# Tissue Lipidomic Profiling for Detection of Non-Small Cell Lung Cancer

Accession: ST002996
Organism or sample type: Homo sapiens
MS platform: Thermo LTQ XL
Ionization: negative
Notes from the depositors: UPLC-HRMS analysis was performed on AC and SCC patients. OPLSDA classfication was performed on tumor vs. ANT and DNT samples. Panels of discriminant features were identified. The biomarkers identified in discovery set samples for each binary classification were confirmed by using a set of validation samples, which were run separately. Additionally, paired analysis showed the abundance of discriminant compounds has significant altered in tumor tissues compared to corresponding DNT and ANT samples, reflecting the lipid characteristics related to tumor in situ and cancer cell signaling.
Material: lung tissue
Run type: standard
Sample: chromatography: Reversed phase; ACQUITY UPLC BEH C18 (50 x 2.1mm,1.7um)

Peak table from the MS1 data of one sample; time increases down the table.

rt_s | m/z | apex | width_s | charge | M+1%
342 | 309.174 | 2.8e4 | 13 | - | -
342 | 273.061 | 2.4e4 | 29 | - | -
343 | 180.923 | 4.1e4 | 194 | - | -
343 | 241.093 | 2.9e4 | 32 | - | -
343 | 182.988 | 2.8e4 | 19 | - | -
343 | 294.953 | 2.7e4 | 18 | - | -
343 | 175.959 | 2.4e4 | 26 | - | -
343 | 325.956 | 2.3e4 | 12 | - | -
343 | 190.062 | 2.3e4 | 12 | - | -
343 | 333.939 | 2.2e4 | 18 | - | -
343 | 195.050 | 2.0e4 | 9 | - | -
343 | 224.057 | 1.9e4 | 11 | - | -
343 | 248.973 | 1.7e4 | 14 | - | -
344 | 145.051 | 5.3e4 | 6 | - | -
344 | 537.108 | 3.5e4 | 31 | - | -
344 | 682.488 | 3.2e4 | 8 | - | -
344 | 295.082 | 3.0e4 | 9 | - | -
344 | 383.354 | 2.5e4 | 18 | - | -
344 | 221.082 | 2.3e4 | 11 | - | -
345 | 205.918 | 3.3e4 | 12 | - | -
345 | 160.014 | 2.9e4 | 62 | - | -
345 | 139.050 | 2.8e4 | 24 | - | -
345 | 435.076 | 2.4e4 | 9 | - | -
346 | 181.062 | 4.8e4 | 11 | - | -
346 | 163.039 | 3.5e4 | 106 | - | -
346 | 286.970 | 2.9e4 | 27 | - | -
346 | 360.955 | 2.9e4 | 21 | - | -
346 | 148.014 | 2.6e4 | 7 | - | -
346 | 291.034 | 2.5e4 | 28 | - | -
346 | 212.057 | 2.5e4 | 28 | - | -
346 | 298.958 | 2.3e4 | 29 | - | -
346 | 248.973 | 1.8e4 | 13 | - | -
348 | 446.907 | 4.1e4 | 33 | - | -
348 | 615.134 | 3.9e4 | 67 | - | -
348 | 153.030 | 3.5e4 | 111 | - | -
348 | 353.201 | 2.7e4 | 7 | - | -
348 | 290.040 | 2.4e4 | 11 | - | -
348 | 239.057 | 2.2e4 | 9 | - | -
348 | 539.055 | 2.2e4 | 16 | - | -
348 | 201.940 | 1.9e4 | 16 | - | -
